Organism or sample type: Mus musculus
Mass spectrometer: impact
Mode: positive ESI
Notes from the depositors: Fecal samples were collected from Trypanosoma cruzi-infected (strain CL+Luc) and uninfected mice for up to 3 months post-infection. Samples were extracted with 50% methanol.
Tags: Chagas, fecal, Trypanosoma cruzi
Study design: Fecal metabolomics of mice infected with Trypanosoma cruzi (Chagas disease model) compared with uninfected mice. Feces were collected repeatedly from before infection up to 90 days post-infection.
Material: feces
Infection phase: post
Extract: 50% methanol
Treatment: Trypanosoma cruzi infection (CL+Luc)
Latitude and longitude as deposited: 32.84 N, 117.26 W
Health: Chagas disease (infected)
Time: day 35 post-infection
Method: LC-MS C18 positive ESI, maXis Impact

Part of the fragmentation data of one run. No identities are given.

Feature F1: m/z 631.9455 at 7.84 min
#m/z (Th)	height
87.0472	14
99.0847	20
103.0433	41
115.0817	20
117.0951	100
133.0907	22
137.1102	14
157.1236	24
161.0855	30
175.1364	62
177.1206	13
186.1248	18
233.1777	31
255.1576	16
313.1980	25
371.2398	20
375.2008	49
389.2534	24
433.2409	48
447.2953	31
491.2784	44
549.3244	32
605.4117	35
605.9108	33
607.3652	53
628.4163	19
628.9199	17
629.4130	19

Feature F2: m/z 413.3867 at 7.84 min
#m/z (Th)	height
95.0889	3
121.1067	3
135.1212	4
149.0997	100
149.1364	2
150.1014	8
151.0795	49
152.0843	6
161.1383	2
163.1173	2
165.0951	3
174.1085	8
175.1142	7
177.0943	2
177.1334	2
189.1305	53
190.1338	9
191.1097	15
203.1099	2
203.1473	4
205.1237	4
413.3806	3

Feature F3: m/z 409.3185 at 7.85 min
#m/z (Th)	height
95.0898	5
105.0754	6
113.0046	9
149.1004	100
151.0799	57
152.0836	13
163.1141	5
169.0321	9
189.1305	44
191.1118	14
205.1236	7

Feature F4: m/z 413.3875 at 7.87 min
#m/z (Th)	height
95.0920	2
121.1043	2
149.0997	100
150.1035	14
151.0790	26
152.0817	2
174.1043	3
175.1129	9
176.1189	2
177.0955	4
189.0914	2
189.1312	44
190.1365	5
191.1102	10
203.1462	5
205.1248	5

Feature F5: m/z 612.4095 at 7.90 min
#m/z (Th)	height
99.0861	20
115.0779	31
117.0604	70
117.0956	99
157.1286	26
175.1374	71
186.1050	29
233.1767	39
255.1581	30
279.2317	24
313.1946	52
331.1710	47
331.2174	33
371.2114	31
389.2158	82
389.2551	28
390.2210	23
429.2813	23
447.2582	86
505.2976	63
563.3386	36
583.3925	100
583.8942	56
584.4023	28
610.3593	31

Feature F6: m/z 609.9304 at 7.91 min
#m/z (Th)	height
99.0884	16
108.0895	15
117.0592	45
117.0952	100
157.1062	14
157.1253	23
175.1360	60
233.1754	35
273.1346	15
313.1995	25
331.1654	31
331.2117	34
389.2159	51
389.2466	36
429.2878	19
447.2580	50
447.2931	30
471.3911	24
505.3018	40
563.3403	34
583.4034	50
583.8945	60
584.4026	18
606.4101	22
606.9160	17

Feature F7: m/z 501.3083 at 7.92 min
#m/z (Th)	height
498.3584	9
499.2768	11
499.3402	100

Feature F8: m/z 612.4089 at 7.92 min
#m/z (Th)	height
81.0358	13
99.0862	26
117.0594	15
117.0948	100
157.1280	24
175.1013	19
175.1379	58
186.1145	26
255.1577	17
313.2025	22
331.1797	21
389.2208	33
389.2529	28
390.2174	15
447.2598	53
448.2760	13
484.3508	17
505.2967	39
563.3376	35
583.3988	54
583.9009	49
584.3915	34

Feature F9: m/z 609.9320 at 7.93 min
#m/z (Th)	height
87.0466	16
117.0585	23
117.0931	81
157.1013	19
175.1389	72
233.1777	43
313.2049	19
331.2153	18
389.2190	33
447.2593	40
471.3789	15
485.3579	20
505.3010	33
548.0195	14
563.3503	38
583.3935	100
583.8902	32
606.4064	16
606.9164	15
607.3986	20

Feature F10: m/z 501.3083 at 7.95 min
#m/z (Th)	height
177.0912	2
498.3624	3
499.3412	100

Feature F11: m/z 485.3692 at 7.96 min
#m/z (Th)	height
186.0719	4
187.0767	4
321.2776	77
322.2800	25
482.2593	62
482.3716	22
483.2668	20
483.3816	100

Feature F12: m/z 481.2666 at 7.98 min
#m/z (Th)	height
81.0748	8
95.0892	7
135.1210	19
165.0947	24
166.0962	9
184.0773	6
187.0774	12
208.0660	6
257.0777	18
321.2797	43
322.2781	7
395.2953	11
399.3238	7
400.3399	6
451.3511	9
479.2451	10
479.3170	100

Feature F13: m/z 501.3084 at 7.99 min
#m/z (Th)	height
145.1049	4
177.0915	5
427.2272	5
498.3575	5
499.2903	19
499.3402	100

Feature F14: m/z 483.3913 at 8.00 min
#m/z (Th)	height
165.0962	5
194.1336	2
223.1286	2
257.0789	4
272.1043	2
321.2788	12
399.3241	7
451.3509	2
480.3191	4
481.2575	100
481.3664	81

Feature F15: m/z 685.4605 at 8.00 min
#m/z (Th)	height
99.0858	38
103.0448	54
108.0914	29
115.0793	22
117.0947	100
131.0771	21
147.0701	23
157.1065	35
157.1254	29
175.1371	73
186.1291	28
205.1106	19
233.1774	40
255.1627	33
291.2151	17
313.2004	32
331.2126	31
361.1867	25
389.2546	40
419.2273	32
447.2951	41
477.2679	37
505.3379	26
535.3085	45
593.3531	42
651.3913	45
656.4411	37
656.9498	20

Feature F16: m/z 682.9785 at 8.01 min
#m/z (Th)	height
87.0473	16
99.0854	23
103.0438	38
108.0909	26
117.0946	100
147.0659	18
157.1066	27
157.1257	15
175.1361	77
186.1270	32
205.1111	19
215.1502	13
233.1768	42
291.2193	16
313.2037	16
331.2098	13
361.1823	27
371.2433	14
389.2531	25
419.2204	24
420.2310	13
447.2960	26
477.2653	41
535.3137	33
593.3571	16
651.3971	38
656.4444	25
679.5146	15

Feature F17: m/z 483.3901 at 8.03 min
#m/z (Th)	height
187.0410	6
321.2769	16
399.3282	7
423.2060	4
453.3712	22
454.3729	10
465.3728	5
480.3140	7
481.2572	100
481.3639	88

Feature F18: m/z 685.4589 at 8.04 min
#m/z (Th)	height
87.0484	16
99.0844	25
103.0434	50
108.0906	23
115.0805	41
117.0953	100
131.0736	26
157.1071	46
157.1240	29
172.0932	16
175.1359	84
186.1272	30
215.1480	20
233.1776	38
255.1602	25
313.2036	34
331.2054	26
361.1827	50
389.2495	51
419.2276	68
429.2847	24
447.2937	30
477.2675	27
505.3355	30
535.3117	29
593.3480	42
651.3959	45
656.4413	16

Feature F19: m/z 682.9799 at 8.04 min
#m/z (Th)	height
99.0849	49
103.0423	36
108.0883	23
115.0809	35
117.0950	100
137.1111	17
147.0678	21
157.1076	44
157.1254	42
175.1365	77
176.1403	23
186.1236	21
233.1775	53
303.1429	28
361.1870	37
389.2582	60
419.2247	47
447.2917	25
477.2743	20
535.3130	30
563.3809	19
593.3544	37
651.3891	22
656.4454	22
656.9474	19
679.4530	31
679.9625	18
681.4036	18

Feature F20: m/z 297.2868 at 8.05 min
#m/z (Th)	height
69.0761	24
79.0594	23
81.0752	35
83.0534	13
83.0913	51
85.1065	13
93.0749	78
95.0900	36
97.0689	45
97.1059	50
107.0900	67
109.1050	32
111.0844	18
111.1211	16
121.1056	96
123.1205	20
125.0999	21
135.1208	100
139.1154	21
149.1360	60
153.1299	13
163.1519	36
167.1441	12
177.1685	17
181.1628	13
191.1826	11
247.2452	25
265.2543	20

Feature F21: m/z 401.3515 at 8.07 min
#m/z (Th)	height
95.0901	8
97.0690	72
107.0899	8
109.0688	100
109.1055	12
110.0720	8
121.1058	7
123.0839	14
123.1209	8
133.1047	10
135.1211	10
145.1030	8
147.1203	9
149.1360	13
159.1203	8
161.1371	7
163.1133	6
173.1351	11
175.1515	6
177.1320	9
199.1531	6
205.1976	6
271.2071	8
281.2285	6
299.2390	19
365.3225	10
383.3319	36
384.3329	11

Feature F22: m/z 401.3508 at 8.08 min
#m/z (Th)	height
81.0753	8
95.0900	7
97.0694	64
107.0896	7
109.0690	100
109.1050	8
110.0719	9
119.0897	6
121.1052	10
123.0846	18
133.1059	8
135.1204	8
145.1037	7
147.1204	9
149.1361	9
159.1200	8
161.1356	10
163.1143	6
163.1518	5
173.1355	6
175.1512	7
177.1304	9
213.1660	6
271.2080	7
299.2396	17
365.3227	8
383.3335	26
384.3374	6

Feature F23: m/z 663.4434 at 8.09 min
#m/z (Th)	height
99.0839	17
103.0412	20
115.0776	18
117.0954	100
131.0735	19
157.1254	19
161.0833	23
175.1356	58
186.1262	21
233.1768	33
313.2013	27
331.2160	17
375.1985	46
389.2523	62
433.2347	42
491.2862	53
505.3361	27
549.3332	20
550.3355	20
563.3652	19
603.4039	19
607.3690	54
621.3889	18
634.4085	26
634.9450	20
660.0947	28
660.4347	30
661.4435	23

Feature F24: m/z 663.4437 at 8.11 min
#m/z (Th)	height
87.0492	37
99.0874	26
103.0415	54
115.0799	38
117.0944	100
131.0746	27
157.1083	42
175.1355	65
186.1269	50
219.1245	24
233.1797	31
317.1605	24
331.2101	31
375.2043	68
389.2525	79
429.2868	28
433.2443	64
447.2961	37
491.2897	62
549.3246	42
563.3711	27
607.3686	65
621.4243	25
634.4253	49
634.9250	49
660.0916	76
660.4357	39
661.4641	60

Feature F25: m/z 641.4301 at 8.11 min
#m/z (Th)	height
87.0507	26
99.0845	19
108.0894	20
115.0813	14
117.0591	26
117.0944	100
157.1057	20
175.1352	39
215.1481	15
233.1785	30
313.1976	20
389.2202	18
447.2555	23
447.2923	19
505.2946	30
563.3353	21
563.3812	27
581.3815	32
612.3453	14
612.4191	54
612.9124	21
621.4003	21
639.3954	14

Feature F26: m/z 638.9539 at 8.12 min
#m/z (Th)	height
79.0700	18
81.0366	22
87.0492	46
99.0841	18
108.0926	22
117.0572	45
117.0954	100
118.0932	20
157.1256	31
175.1350	83
233.1799	36
331.2051	40
389.2194	32
389.2482	42
447.2616	46
447.2931	38
505.2992	23
563.3453	24
581.7090	42
612.4109	79
612.9204	32
621.3802	32
635.4066	26
635.7317	28
636.0778	18
636.3952	20
636.7512	22
637.4183	19

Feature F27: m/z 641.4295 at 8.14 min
#m/z (Th)	height
81.0322	1
87.0483	1
99.0839	1
117.0585	2
117.0945	4
157.1258	2
175.0986	1
175.1360	4
176.1408	1
186.1268	2
215.1491	1
233.1766	3
255.1590	1
313.2027	1
331.1712	1
331.2152	2
371.2439	2
389.2156	3
389.2480	2
447.2595	3
447.2949	2
505.2984	3
563.3478	2
586.0539	1
612.4146	4
612.9125	3
621.3862	2
641.4203	100

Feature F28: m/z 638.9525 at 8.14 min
#m/z (Th)	height
115.0794	22
117.0592	59
117.0949	100
131.0728	17
144.0805	21
157.1093	25
157.1257	22
175.1005	18
175.1353	73
186.1242	46
233.1796	58
291.2284	19
313.2007	19
331.2141	25
371.2398	16
389.2181	36
389.2519	32
447.2652	31
487.3264	18
505.2958	28
563.3383	47
612.4154	87
612.9167	45
621.3367	22
621.3889	44
635.4075	41
636.0728	45
637.3844	20

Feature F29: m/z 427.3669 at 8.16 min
#m/z (Th)	height
109.1054	4
133.1041	4
137.1010	7
147.1207	5
149.1010	15
159.1212	5
165.0943	100
166.0982	9
175.1159	6
177.0956	4
191.1084	4
219.1423	3

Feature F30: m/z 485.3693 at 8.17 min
#m/z (Th)	height
482.3718	11
483.3452	23
483.3832	100

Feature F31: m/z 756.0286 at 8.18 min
#m/z (Th)	height
87.0484	13
99.0844	35
103.0420	24
115.0789	27
117.0957	100
157.1117	26
157.1241	37
175.1363	61
176.1390	14
186.1274	20
215.1458	14
233.1789	42
235.1170	16
291.2216	14
313.2040	22
331.2134	17
371.2418	13
389.2530	24
391.1993	14
447.2934	18
449.2366	13
505.3339	13
507.2774	19
565.3212	20
623.3668	16
681.3931	17
739.4427	23
752.5027	28

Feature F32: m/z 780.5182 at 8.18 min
#m/z (Th)	height
87.0497	28
99.0851	40
108.0904	18
115.0791	24
117.0953	100
118.0990	13
131.0735	23
133.0907	14
157.1074	48
175.1366	56
180.0906	19
186.1259	35
233.1763	38
235.1193	14
291.2206	18
313.2021	31
319.1370	14
331.2106	24
377.1822	22
389.2528	35
435.2182	18
447.2955	45
493.2671	25
505.3326	22
551.3041	34
609.3514	39
667.3912	36
725.4362	40

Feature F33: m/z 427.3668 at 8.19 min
#m/z (Th)	height
69.0759	3
81.0759	3
95.0906	2
97.1047	2
109.1039	3
137.0998	3
149.1004	11
151.0776	3
159.1200	3
163.1151	6
165.0946	100
166.0984	5
173.1357	3
175.1150	3
177.0948	11
177.1315	2
179.1092	2
187.1155	4
189.0931	2
191.1083	9
192.1137	4
203.1107	6
203.1458	3
204.1161	2
205.1262	16
219.1406	3
231.1410	3
427.3606	5

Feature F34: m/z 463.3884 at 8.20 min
#m/z (Th)	height
83.0904	5
95.0902	4
97.1044	2
137.1000	3
149.0985	11
163.1150	8
165.0948	100
166.0978	13
175.1158	5
177.0939	12
187.1150	2
189.0959	3
189.1316	4
191.1106	11
201.1313	3
203.1106	8
203.1468	3
205.1248	20
206.1303	4
217.1246	4
219.1401	8
231.1410	9
233.1590	3
289.2188	4
345.2821	3
427.3599	22
428.3620	9
429.3723	2

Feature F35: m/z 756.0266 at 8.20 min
#m/z (Th)	height
87.0487	22
99.0869	31
103.0428	30
108.0906	19
115.0798	42
117.0951	100
157.1062	53
157.1244	33
158.0776	29
175.1351	73
186.1285	39
215.1460	20
233.1791	34
331.2132	20
389.2545	36
391.1901	19
447.2989	23
449.2372	22
505.3384	19
507.2847	21
565.3174	31
623.3562	26
681.4059	31
729.4841	18
739.4469	29
752.5024	52
753.0013	25
753.4892	18

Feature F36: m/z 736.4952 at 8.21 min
#m/z (Th)	height
81.0357	20
87.0483	22
99.0856	23
103.0443	24
108.0903	17
115.0797	18
117.0953	99
137.1101	17
157.1085	53
175.1360	100
186.1260	30
233.1781	46
244.1685	15
291.2180	20
313.2011	23
331.2079	23
347.1688	25
389.2502	44
405.2131	30
447.2951	50
463.2545	30
505.3347	25
521.3017	20
563.3826	21
579.3354	31
637.3773	43
695.4232	34
696.4215	15

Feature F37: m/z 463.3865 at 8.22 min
#m/z (Th)	height
69.0751	3
81.0761	4
83.0906	5
95.0901	3
149.0997	10
163.1158	9
165.0948	100
166.0973	16
175.1161	5
177.0939	11
187.1138	3
189.0942	3
189.1303	4
191.1093	10
201.1317	3
203.1092	11
203.1463	4
205.1250	24
206.1276	3
219.1404	9
231.1396	10
233.1541	6
275.2015	3
289.2199	4
345.2861	4
359.2951	3
427.3592	21
428.3693	8

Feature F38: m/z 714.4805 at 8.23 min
#m/z (Th)	height
87.0493	24
99.0841	19
103.0430	35
108.0905	18
115.0801	31
117.0950	100
118.0976	15
157.1080	30
157.1265	44
175.1356	68
186.1283	39
215.1479	17
233.1764	32
291.2215	20
313.2023	38
331.2090	24
361.1843	19
389.2523	32
419.2248	30
447.2937	30
477.2687	29
505.3337	19
535.3080	23
593.3494	19
594.3577	20
651.3934	31
685.4774	18
709.4377	42

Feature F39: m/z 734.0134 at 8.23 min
#m/z (Th)	height
87.0483	18
99.0850	24
103.0432	28
115.0799	44
117.0949	100
157.1063	30
157.1257	27
163.0995	15
175.1368	75
176.1414	23
186.1272	20
215.1483	18
233.1795	58
306.2814	24
313.2014	37
331.2080	15
347.1691	15
389.2487	37
405.2125	18
447.2942	23
463.2527	33
505.3362	27
521.2983	23
579.3350	22
637.3762	24
695.4223	24
707.9810	17
730.4908	40

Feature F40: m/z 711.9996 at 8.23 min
#m/z (Th)	height
87.0482	30
99.0848	35
103.0431	32
115.0793	24
117.0942	100
137.1105	25
147.0697	33
157.1070	51
157.1265	43
175.1363	92
186.1272	51
205.1103	24
233.1783	50
313.2015	31
331.2092	31
361.1879	31
371.2384	27
389.2533	48
419.2290	41
447.2915	45
477.2672	45
505.3359	21
535.3096	43
536.3096	24
593.3506	28
651.3964	46
708.4771	23
709.4350	41

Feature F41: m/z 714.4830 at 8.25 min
#m/z (Th)	height
99.0845	31
103.0434	42
115.0777	18
117.0951	100
147.0704	24
157.1224	25
172.0939	16
175.1358	74
176.1397	15
186.1270	33
215.1509	25
233.1790	48
313.2011	21
331.2112	20
361.1783	25
371.2431	17
389.2520	44
419.2272	28
447.2934	46
477.2679	23
535.3135	51
593.3563	29
651.3931	47
652.3876	24
685.4565	17
685.9626	18
709.4331	58
710.4446	19

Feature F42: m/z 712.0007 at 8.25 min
#m/z (Th)	height
87.0489	28
99.0841	25
103.0432	46
108.0901	25
115.0786	24
117.0952	100
147.0686	19
157.1263	22
175.1369	100
186.1254	39
205.1087	28
233.1771	59
313.2012	23
361.1807	32
389.2537	23
419.2255	47
447.2945	36
477.2714	34
505.3336	26
535.3122	27
593.3474	30
651.3958	41
685.4654	20
708.4844	19
708.7914	24
708.9874	18
709.4413	51
710.4368	25

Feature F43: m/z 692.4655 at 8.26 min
#m/z (Th)	height
81.0368	22
87.0488	26
99.0842	30
103.0442	67
108.0900	29
117.0948	100
157.1072	72
157.1273	54
161.0849	37
175.1356	85
186.1270	39
233.1778	58
255.1599	25
291.2197	25
313.1983	36
331.2115	40
357.1909	23
375.1974	36
389.2535	41
433.2432	48
447.2933	53
491.2827	33
492.2875	36
505.3365	31
549.3224	56
607.3752	52
608.3790	35
665.4100	56

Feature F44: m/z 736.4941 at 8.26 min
#m/z (Th)	height
87.0487	27
99.0834	32
103.0447	19
108.0900	22
115.0790	18
117.0951	100
131.0747	15
133.0894	18
157.1074	24
157.1262	29
175.1358	78
186.1293	15
215.1508	15
233.1758	34
313.2043	21
371.2377	17
389.2554	49
405.2098	23
445.2856	16
447.2925	28
463.2531	32
505.3357	26
521.2896	28
579.3391	21
637.3768	35
679.4561	20
695.4230	15
707.9865	15

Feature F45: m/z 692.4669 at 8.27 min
#m/z (Th)	height
87.0490	32
99.0849	34
103.0434	55
115.0814	23
117.0952	100
137.1106	22
157.1098	32
157.1245	33
175.1361	73
186.1264	26
233.1784	49
313.2012	26
331.2121	22
375.2002	42
389.2521	52
433.2445	63
434.2493	24
447.2979	50
491.2814	53
505.3368	25
549.3260	48
563.3756	33
607.3722	44
608.3706	21
635.0957	20
663.4523	26
663.9596	27
665.4089	51

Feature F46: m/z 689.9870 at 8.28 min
#m/z (Th)	height
87.0493	45
99.0850	41
103.0427	34
117.0952	100
157.1249	43
175.1373	99
176.1399	16
233.1773	32
299.1494	16
313.1992	17
331.2125	24
371.2433	17
375.1981	23
389.2494	45
390.2560	26
429.2847	22
433.2441	42
447.2951	30
491.2834	35
505.3408	25
549.3231	28
563.3804	18
607.3705	29
608.3619	16
634.7477	16
663.4481	32
663.9578	15
665.4172	45

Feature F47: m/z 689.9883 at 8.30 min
#m/z (Th)	height
87.0492	14
99.0838	13
103.0434	52
108.0899	19
115.0795	27
117.0948	100
133.0902	14
157.1083	25
157.1260	35
161.0820	21
166.0912	12
175.1373	61
186.1277	17
233.1786	30
313.2003	23
371.2404	18
375.1984	23
389.2526	37
433.2443	34
447.2963	22
491.2814	24
505.3408	15
549.3188	27
607.3647	18
663.4622	18
663.9530	24
665.4078	22
686.4636	20

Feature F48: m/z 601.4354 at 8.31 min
#m/z (Th)	height
87.0472	41
108.0923	25
115.0795	29
117.0946	100
133.0916	42
157.1248	29
175.1364	61
177.1165	37
233.1790	66
255.1616	27
313.2033	42
331.2170	47
371.2376	36
389.2516	58
426.2480	37
429.2910	32
433.2385	24
447.2925	72
448.2994	29
481.2680	28
487.3290	29
505.3348	80
506.3422	29
563.3757	68
597.3417	28
599.0342	26
599.3857	34
599.4337	30

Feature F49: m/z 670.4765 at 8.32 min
#m/z (Th)	height
81.0357	21
87.0487	25
99.0839	21
108.0904	20
115.0782	21
117.0945	64
137.1095	20
157.1110	17
157.1271	26
175.1359	100
186.1059	21
186.1272	16
233.1759	22
371.2418	27
389.2083	30
389.2494	21
447.2559	31
505.3431	25
506.3255	18
563.3694	16
621.3807	18
641.4321	19
641.9312	26
667.4272	17
667.4851	47
668.4938	28

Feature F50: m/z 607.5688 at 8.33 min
#m/z (Th)	height
95.0899	7
109.1057	10
121.1049	6
123.1208	9
135.1215	10
137.1367	6
149.1364	14
161.1352	4
163.1516	9
175.1478	5
179.1827	8
189.1673	14
191.1832	7
203.1825	11
205.1981	11
215.1816	7
217.1978	9
219.2142	5
229.1976	6
243.2135	10
257.2286	15
259.2443	6
273.2604	4
285.2609	13
287.2780	5
369.3531	100
370.3568	37
371.3623	6

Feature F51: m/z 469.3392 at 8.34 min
#m/z (Th)	height
187.0399	100
188.0416	13
205.0522	7
